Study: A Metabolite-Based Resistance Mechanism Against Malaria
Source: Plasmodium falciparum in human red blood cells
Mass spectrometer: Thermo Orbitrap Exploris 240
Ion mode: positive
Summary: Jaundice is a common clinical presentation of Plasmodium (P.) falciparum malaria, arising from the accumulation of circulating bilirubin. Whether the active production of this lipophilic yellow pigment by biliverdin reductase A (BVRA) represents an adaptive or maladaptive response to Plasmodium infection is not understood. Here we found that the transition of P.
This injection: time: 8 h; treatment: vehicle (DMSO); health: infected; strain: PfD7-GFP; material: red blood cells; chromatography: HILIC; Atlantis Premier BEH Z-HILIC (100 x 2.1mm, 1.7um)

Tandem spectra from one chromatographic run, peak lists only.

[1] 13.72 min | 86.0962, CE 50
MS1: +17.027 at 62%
55.203: 200, 86.097: 999

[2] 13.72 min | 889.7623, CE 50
110.071: 999, 120.081: 318, 129.102: 350, 192.687: 179

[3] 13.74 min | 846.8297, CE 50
110.071: 999, 129.103: 211, 498.024: 173, 587.102: 157

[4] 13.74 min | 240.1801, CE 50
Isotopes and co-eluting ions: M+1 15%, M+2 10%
63.721: 771, 81.357: 999, 94.939: 980, 124.587: 739, 190.166: 850

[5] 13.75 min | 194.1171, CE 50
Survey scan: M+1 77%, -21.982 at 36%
58.065: 315, 107.050: 287, 135.044: 999, 194.117: 505

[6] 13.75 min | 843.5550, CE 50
110.071: 999, 120.081: 231, 129.103: 309, 513.191: 167

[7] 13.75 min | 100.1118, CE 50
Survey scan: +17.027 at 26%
55.054: 188, 100.112: 999

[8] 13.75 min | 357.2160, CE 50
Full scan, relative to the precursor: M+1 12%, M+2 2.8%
58.065: 645, 85.491: 178, 87.373: 192, 92.614: 170, 168.069: 315, 225.126: 999

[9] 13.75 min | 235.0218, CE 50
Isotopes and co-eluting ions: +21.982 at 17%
84.108: 354, 136.977: 350, 144.876: 380, 145.027: 999

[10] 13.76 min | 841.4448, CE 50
654.362: 999, 767.454: 610

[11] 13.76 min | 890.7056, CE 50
612.380: 596, 764.392: 647, 767.444: 999, 768.443: 649, 829.977: 678, 866.509: 784

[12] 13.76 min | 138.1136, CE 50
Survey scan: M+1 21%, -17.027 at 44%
51.925: 69, 74.078: 999, 121.088: 297

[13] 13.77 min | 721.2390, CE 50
84.081: 999, 86.096: 580, 110.071: 887, 575.178: 385

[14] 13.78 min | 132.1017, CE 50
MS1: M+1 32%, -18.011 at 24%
44.049: 96, 60.990: 23, 69.070: 36, 70.065: 999, 86.096: 502, 115.086: 29, 116.070: 315

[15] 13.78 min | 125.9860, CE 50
41.807: 463, 55.856: 684, 84.960: 637, 85.018: 501, 108.045: 999

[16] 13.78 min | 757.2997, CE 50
413.817: 906, 424.262: 889, 430.214: 988, 432.204: 741, 452.292: 887, 457.786: 914, 498.964: 999, 504.030: 957, 523.105: 892, 568.654: 874, 570.413: 869, 646.577: 754, 664.365: 948, 681.750: 899, 727.534: 975, 754.585: 880

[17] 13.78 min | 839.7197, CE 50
141.064: 959, 175.867: 958, 487.841: 940, 757.137: 999

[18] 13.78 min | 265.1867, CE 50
50.055: 999, 54.170: 838, 113.745: 885, 134.058: 725, 158.829: 808

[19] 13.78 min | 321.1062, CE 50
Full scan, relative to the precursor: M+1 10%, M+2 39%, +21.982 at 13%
116.995: 466, 143.012: 625, 143.978: 395, 145.027: 999

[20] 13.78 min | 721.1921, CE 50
84.081: 833, 84.155: 392, 110.072: 999, 228.421: 521, 457.919: 426

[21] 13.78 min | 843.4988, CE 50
406.471: 551, 840.329: 999

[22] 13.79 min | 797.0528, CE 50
497.213: 999

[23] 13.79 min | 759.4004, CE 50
83.970: 424, 84.081: 813, 86.096: 612, 110.071: 999, 111.061: 311, 129.102: 494, 401.690: 395, 514.998: 424

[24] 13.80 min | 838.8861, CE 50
110.071: 999, 150.157: 734, 286.778: 701

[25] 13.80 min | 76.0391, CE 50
45.137: 906, 53.118: 999, 58.065: 911, 61.475: 841

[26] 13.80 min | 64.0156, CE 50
40.095: 901, 40.383: 920, 41.047: 857, 41.376: 980, 41.510: 871, 42.041: 793, 42.335: 947, 42.431: 920, 43.973: 823, 45.175: 914, 48.055: 830, 49.029: 868, 51.124: 944, 52.118: 939, 52.138: 999, 53.348: 859, 57.764: 928, 58.251: 940, 58.676: 894, 61.133: 884, 61.719: 858

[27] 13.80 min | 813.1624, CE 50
85.496: 664, 110.071: 999, 121.535: 603, 166.678: 645, 315.943: 673, 365.589: 655

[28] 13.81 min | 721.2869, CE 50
608.898: 999

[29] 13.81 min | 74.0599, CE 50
46.065: 999, 74.060: 66

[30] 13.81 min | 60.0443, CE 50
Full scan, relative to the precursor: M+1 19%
42.034: 20, 43.018: 335, 60.044: 999

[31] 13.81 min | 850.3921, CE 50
94.002: 352, 94.012: 356, 110.071: 999, 120.081: 550, 129.102: 464, 287.971: 293, 594.586: 302

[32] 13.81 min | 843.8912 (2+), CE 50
171.434: 671, 228.425: 999, 657.384: 790, 675.958: 757

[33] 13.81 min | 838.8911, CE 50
101.408: 859, 107.565: 778, 114.833: 794, 145.029: 930, 188.428: 827, 228.423: 999

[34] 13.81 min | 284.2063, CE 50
62.395: 841, 72.573: 780, 75.266: 729, 109.188: 687, 112.775: 684, 162.098: 789, 230.830: 715, 251.448: 999

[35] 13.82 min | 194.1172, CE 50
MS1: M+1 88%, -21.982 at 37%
58.065: 397, 74.890: 82, 107.049: 230, 135.044: 999, 194.117: 640

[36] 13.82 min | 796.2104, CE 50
84.081: 683, 110.071: 999, 223.200: 530, 560.848: 535, 777.561: 478

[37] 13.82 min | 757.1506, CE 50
406.857: 769, 407.844: 775, 422.011: 816, 428.239: 882, 455.375: 801, 470.065: 904, 475.287: 828, 489.627: 884, 527.066: 844, 560.556: 882, 570.408: 841, 589.362: 750, 589.715: 859, 607.101: 822, 642.355: 820, 650.107: 765, 650.846: 866, 672.197: 847, 695.984: 999

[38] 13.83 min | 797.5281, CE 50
797.168: 848, 3982.389: 999

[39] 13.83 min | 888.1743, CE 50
577.352: 999

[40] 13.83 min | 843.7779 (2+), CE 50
165.182: 869, 169.902: 938, 213.101: 930, 333.463: 939, 630.392: 999, 736.682: 973, 1154.585: 983
